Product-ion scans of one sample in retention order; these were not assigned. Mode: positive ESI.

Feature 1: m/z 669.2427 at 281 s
| m/z (Th) | INTENSITY |
| --- | --- |
| 195.101 | 324 |
| 223.146 | 337 |
| 225.129 | 376 |
| 353.197 | 999 |
| 354.202 | 467 |
| 415.245 | 389 |
| 416.255 | 376 |
| 421.928 | 389 |
| 497.291 | 350 |
| 555.842 | 337 |
| 637.544 | 337 |
| 667.309 | 467 |
| 667.378 | 649 |
| 667.428 | 532 |

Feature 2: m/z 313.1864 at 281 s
| m/z (Th) | INTENSITY |
| --- | --- |
| 97.097 | 75 |
| 105.032 | 403 |
| 125.092 | 86 |
| 135.114 | 95 |
| 149.057 | 999 |
| 150.058 | 230 |
| 165.057 | 81 |
| 167.107 | 107 |
| 171.099 | 187 |
| 177.089 | 155 |
| 184.116 | 86 |
| 189.112 | 176 |
| 249.221 | 86 |
| 279.194 | 230 |

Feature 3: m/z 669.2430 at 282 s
| m/z (Th) | INTENSITY |
| --- | --- |
| 95.047 | 666 |
| 129.068 | 555 |
| 143.081 | 999 |
| 185.099 | 507 |
| 194.108 | 444 |
| 227.137 | 967 |
| 328.198 | 444 |
| 337.095 | 507 |
| 353.184 | 682 |
| 354.202 | 618 |
| 449.270 | 444 |
| 547.679 | 476 |
| 609.238 | 460 |
| 667.385 | 650 |

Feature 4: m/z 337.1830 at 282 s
| m/z (Th) | INTENSITY |
| --- | --- |
| 93.069 | 229 |
| 150.131 | 229 |
| 205.121 | 250 |
| 211.092 | 239 |
| 223.097 | 239 |
| 234.998 | 281 |
| 243.057 | 250 |
| 245.064 | 239 |
| 249.108 | 260 |
| 299.992 | 281 |
| 320.183 | 271 |
| 322.201 | 239 |
| 335.179 | 864 |
| 335.216 | 999 |

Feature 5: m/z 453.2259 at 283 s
| m/z (Th) | INTENSITY |
| --- | --- |
| 119.082 | 573 |
| 125.092 | 353 |
| 137.093 | 588 |
| 155.107 | 382 |
| 215.089 | 367 |
| 223.132 | 382 |
| 225.162 | 397 |
| 227.124 | 999 |
| 233.086 | 397 |
| 261.107 | 367 |
| 327.237 | 397 |
| 328.249 | 397 |
| 418.236 | 397 |
| 451.254 | 793 |

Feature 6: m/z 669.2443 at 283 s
| m/z (Th) | INTENSITY |
| --- | --- |
| 96.056 | 707 |
| 105.067 | 975 |
| 133.101 | 902 |
| 169.099 | 658 |
| 193.088 | 658 |
| 227.149 | 658 |
| 263.158 | 780 |
| 275.206 | 658 |
| 324.194 | 926 |
| 358.187 | 780 |
| 489.199 | 828 |
| 589.273 | 731 |
| 666.403 | 975 |
| 667.366 | 999 |

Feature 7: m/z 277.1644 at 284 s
| m/z (Th) | INTENSITY |
| --- | --- |
| 122.060 | 755 |
| 123.114 | 999 |
| 141.095 | 609 |
| 143.085 | 585 |
| 176.968 | 634 |
| 179.085 | 731 |
| 185.159 | 585 |
| 204.123 | 585 |
| 231.210 | 560 |
| 233.158 | 634 |
| 241.140 | 560 |
| 257.240 | 755 |
| 258.138 | 585 |
| 269.080 | 707 |

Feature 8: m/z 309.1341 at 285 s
| m/z (Th) | INTENSITY |
| --- | --- |
| 107.048 | 558 |
| 133.063 | 852 |
| 137.058 | 650 |
| 147.042 | 503 |
| 147.082 | 545 |
| 157.062 | 711 |
| 161.059 | 999 |
| 229.085 | 423 |
| 235.074 | 919 |
| 236.078 | 435 |
| 249.126 | 466 |
| 255.098 | 827 |
| 277.118 | 840 |
| 291.191 | 545 |

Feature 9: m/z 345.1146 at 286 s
| m/z (Th) | INTENSITY |
| --- | --- |
| 91.051 | 52 |
| 105.032 | 550 |
| 106.037 | 75 |
| 157.057 | 52 |
| 160.089 | 51 |
| 163.073 | 999 |
| 164.078 | 133 |
| 165.085 | 56 |
| 177.090 | 54 |
| 189.070 | 47 |
| 240.230 | 64 |
| 279.197 | 77 |
| 293.210 | 51 |
| 326.095 | 52 |

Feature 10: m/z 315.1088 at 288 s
| m/z (Th) | INTENSITY |
| --- | --- |
| 104.967 | 56 |
| 105.031 | 195 |
| 127.146 | 50 |
| 131.081 | 52 |
| 141.085 | 66 |
| 149.058 | 999 |
| 150.060 | 112 |
| 177.088 | 122 |
| 195.096 | 64 |
| 243.020 | 52 |
| 277.212 | 78 |
| 279.197 | 64 |
| 295.238 | 54 |
| 313.163 | 241 |

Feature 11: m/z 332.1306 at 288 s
| m/z (Th) | INTENSITY |
| --- | --- |
| 105.031 | 217 |
| 106.033 | 44 |
| 135.074 | 65 |
| 139.071 | 42 |
| 149.058 | 999 |
| 150.061 | 141 |
| 151.065 | 51 |
| 155.112 | 44 |
| 183.140 | 46 |
| 252.202 | 58 |
| 279.230 | 69 |
| 296.032 | 44 |
| 313.178 | 42 |
| 315.123 | 42 |

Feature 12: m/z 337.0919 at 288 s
| m/z (Th) | INTENSITY |
| --- | --- |
| 137.085 | 97 |
| 151.068 | 93 |
| 172.106 | 86 |
| 189.015 | 101 |
| 209.110 | 152 |
| 223.131 | 97 |
| 276.117 | 86 |
| 285.200 | 101 |
| 287.117 | 89 |
| 290.208 | 97 |
| 293.169 | 97 |
| 303.203 | 93 |
| 317.174 | 89 |
| 335.216 | 999 |

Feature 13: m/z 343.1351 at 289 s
| m/z (Th) | INTENSITY |
| --- | --- |
| 96.964 | 41 |
| 103.055 | 32 |
| 104.935 | 38 |
| 105.031 | 434 |
| 106.035 | 130 |
| 123.075 | 39 |
| 153.093 | 33 |
| 163.073 | 999 |
| 164.075 | 87 |
| 173.083 | 35 |
| 240.232 | 51 |
| 304.073 | 33 |
| 310.209 | 33 |
| 341.201 | 35 |

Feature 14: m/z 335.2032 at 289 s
| m/z (Th) | INTENSITY |
| --- | --- |
| 106.037 | 280 |
| 109.101 | 228 |
| 149.015 | 219 |
| 149.057 | 999 |
| 150.059 | 701 |
| 151.065 | 421 |
| 169.107 | 219 |
| 206.088 | 324 |
| 228.074 | 219 |
| 277.222 | 228 |
| 295.146 | 272 |
| 301.092 | 245 |
| 333.168 | 385 |
| 333.203 | 561 |

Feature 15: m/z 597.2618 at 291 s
| m/z (Th) | INTENSITY |
| --- | --- |
| 105.031 | 720 |
| 115.056 | 560 |
| 123.082 | 520 |
| 145.104 | 500 |
| 159.034 | 479 |
| 191.101 | 500 |
| 201.126 | 500 |
| 227.127 | 500 |
| 279.112 | 560 |
| 295.198 | 679 |
| 502.229 | 520 |
| 579.316 | 679 |
| 595.297 | 859 |
| 595.343 | 999 |

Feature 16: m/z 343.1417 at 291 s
| m/z (Th) | INTENSITY |
| --- | --- |
| 105.032 | 482 |
| 109.099 | 32 |
| 153.086 | 39 |
| 163.074 | 999 |
| 164.076 | 108 |
| 185.102 | 31 |
| 197.019 | 39 |
| 219.134 | 32 |
| 240.229 | 48 |
| 256.110 | 31 |
| 269.155 | 35 |
| 284.204 | 32 |
| 289.182 | 60 |
| 301.094 | 31 |

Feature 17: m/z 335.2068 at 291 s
| m/z (Th) | INTENSITY |
| --- | --- |
| 105.031 | 533 |
| 106.034 | 245 |
| 149.059 | 889 |
| 150.063 | 999 |
| 199.023 | 203 |
| 205.996 | 229 |
| 231.131 | 203 |
| 245.117 | 305 |
| 247.138 | 212 |
| 281.045 | 195 |
| 296.117 | 203 |
| 299.172 | 195 |
| 333.198 | 229 |
| 335.212 | 254 |

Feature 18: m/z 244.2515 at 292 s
| m/z (Th) | INTENSITY |
| --- | --- |
| 108.088 | 604 |
| 128.063 | 581 |
| 130.997 | 488 |
| 137.056 | 442 |
| 161.094 | 488 |
| 178.073 | 581 |
| 183.117 | 581 |
| 194.106 | 511 |
| 207.134 | 488 |
| 207.171 | 511 |
| 226.105 | 488 |
| 226.249 | 999 |
| 229.180 | 581 |
| 233.103 | 767 |

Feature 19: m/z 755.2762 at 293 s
| m/z (Th) | INTENSITY |
| --- | --- |
| 117.071 | 500 |
| 148.084 | 464 |
| 181.103 | 588 |
| 207.123 | 517 |
| 337.098 | 535 |
| 365.133 | 999 |
| 398.225 | 500 |
| 407.228 | 696 |
| 430.210 | 482 |
| 585.245 | 482 |
| 610.788 | 482 |
| 718.448 | 517 |
| 753.378 | 482 |
| 753.438 | 606 |

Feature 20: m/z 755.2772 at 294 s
| m/z (Th) | INTENSITY |
| --- | --- |
| 141.068 | 368 |
| 169.101 | 473 |
| 195.114 | 421 |
| 253.155 | 999 |
| 335.157 | 644 |
| 365.137 | 946 |
| 384.207 | 368 |
| 395.172 | 565 |
| 444.102 | 381 |
| 453.274 | 434 |
| 462.118 | 460 |
| 515.220 | 684 |
| 726.421 | 368 |
| 739.386 | 486 |

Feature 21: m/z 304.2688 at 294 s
| m/z (Th) | INTENSITY |
| --- | --- |
| 107.086 | 789 |
| 145.107 | 999 |
| 153.022 | 578 |
| 161.094 | 710 |
| 171.101 | 736 |
| 198.045 | 684 |
| 229.087 | 605 |
| 237.088 | 763 |
| 244.091 | 684 |
| 256.258 | 736 |
| 262.114 | 657 |
| 264.126 | 605 |
| 302.152 | 631 |
| 302.211 | 605 |

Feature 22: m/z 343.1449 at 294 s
| m/z (Th) | INTENSITY |
| --- | --- |
| 105.032 | 482 |
| 106.038 | 69 |
| 109.029 | 44 |
| 109.101 | 65 |
| 132.085 | 42 |
| 163.073 | 999 |
| 164.077 | 156 |
| 169.081 | 42 |
| 204.865 | 42 |
| 235.102 | 45 |
| 283.018 | 40 |
| 291.190 | 59 |
| 309.203 | 44 |
| 314.147 | 42 |

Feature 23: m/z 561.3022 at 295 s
| m/z (Th) | INTENSITY |
| --- | --- |
| 213.111 | 183 |
| 227.126 | 301 |
| 245.136 | 225 |
| 355.208 | 431 |
| 369.225 | 200 |
| 373.218 | 999 |
| 374.224 | 180 |
| 387.235 | 387 |
| 401.214 | 438 |
| 415.228 | 183 |
| 525.302 | 454 |
| 526.305 | 193 |
| 543.314 | 840 |
| 544.317 | 280 |

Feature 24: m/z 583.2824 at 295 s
| m/z (Th) | INTENSITY |
| --- | --- |
| 105.073 | 624 |
| 107.086 | 999 |
| 226.099 | 428 |
| 231.083 | 624 |
| 267.161 | 642 |
| 296.850 | 428 |
| 381.200 | 428 |
| 394.212 | 446 |
| 397.217 | 624 |
| 404.215 | 446 |
| 545.327 | 571 |
| 580.358 | 963 |
| 581.282 | 857 |
| 581.337 | 731 |

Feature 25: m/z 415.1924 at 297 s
| m/z (Th) | INTENSITY |
| --- | --- |
| 103.053 | 105 |
| 107.084 | 154 |
| 117.064 | 135 |
| 119.084 | 999 |
| 120.090 | 120 |
| 133.063 | 188 |
| 135.079 | 277 |
| 199.997 | 83 |
| 217.082 | 95 |
| 309.208 | 92 |
| 349.126 | 83 |
| 361.241 | 117 |
| 363.102 | 86 |
| 379.214 | 111 |

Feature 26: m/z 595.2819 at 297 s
| m/z (Th) | INTENSITY |
| --- | --- |
| 123.081 | 841 |
| 125.097 | 455 |
| 185.102 | 473 |
| 194.095 | 473 |
| 205.096 | 473 |
| 209.049 | 455 |
| 243.160 | 455 |
| 337.100 | 578 |
| 351.181 | 631 |
| 365.132 | 508 |
| 404.926 | 578 |
| 435.309 | 526 |
| 593.319 | 508 |
| 593.362 | 999 |

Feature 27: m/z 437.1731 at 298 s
| m/z (Th) | INTENSITY |
| --- | --- |
| 109.099 | 999 |
| 135.114 | 522 |
| 136.081 | 545 |
| 139.071 | 568 |
| 145.100 | 522 |
| 217.126 | 568 |
| 245.064 | 818 |
| 250.138 | 545 |
| 259.209 | 545 |
| 331.219 | 545 |
| 399.317 | 545 |
| 417.214 | 749 |
| 435.233 | 726 |
| 435.268 | 726 |

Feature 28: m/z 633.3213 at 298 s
| m/z (Th) | INTENSITY |
| --- | --- |
| 125.093 | 278 |
| 227.127 | 999 |
| 337.102 | 489 |
| 387.236 | 245 |
| 397.223 | 236 |
| 415.226 | 417 |
| 427.229 | 350 |
| 443.264 | 257 |
| 445.239 | 725 |
| 446.240 | 228 |
| 569.329 | 371 |
| 570.334 | 299 |
| 595.348 | 392 |
| 615.334 | 628 |

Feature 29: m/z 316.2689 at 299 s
| m/z (Th) | INTENSITY |
| --- | --- |
| 105.032 | 510 |
| 106.035 | 85 |
| 139.141 | 62 |
| 141.128 | 79 |
| 149.058 | 999 |
| 150.061 | 160 |
| 177.089 | 141 |
| 245.229 | 77 |
| 263.232 | 75 |
| 279.184 | 62 |
| 280.259 | 90 |
| 282.247 | 60 |
| 298.272 | 62 |
| 299.257 | 100 |

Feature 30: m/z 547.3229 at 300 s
| m/z (Th) | INTENSITY |
| --- | --- |
| 125.093 | 192 |
| 215.016 | 162 |
| 217.141 | 279 |
| 227.124 | 336 |
| 245.135 | 350 |
| 337.098 | 260 |
| 359.242 | 550 |
| 369.225 | 317 |
| 370.227 | 192 |
| 387.235 | 999 |
| 388.238 | 366 |
| 511.325 | 377 |
| 529.335 | 641 |
| 530.339 | 370 |

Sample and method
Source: Homo sapiens
Instrument: maXis
Study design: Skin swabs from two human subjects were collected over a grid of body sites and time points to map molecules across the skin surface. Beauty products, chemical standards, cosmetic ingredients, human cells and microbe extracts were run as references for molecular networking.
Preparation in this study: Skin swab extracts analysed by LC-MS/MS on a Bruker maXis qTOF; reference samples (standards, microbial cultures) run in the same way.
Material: skin swab
Title: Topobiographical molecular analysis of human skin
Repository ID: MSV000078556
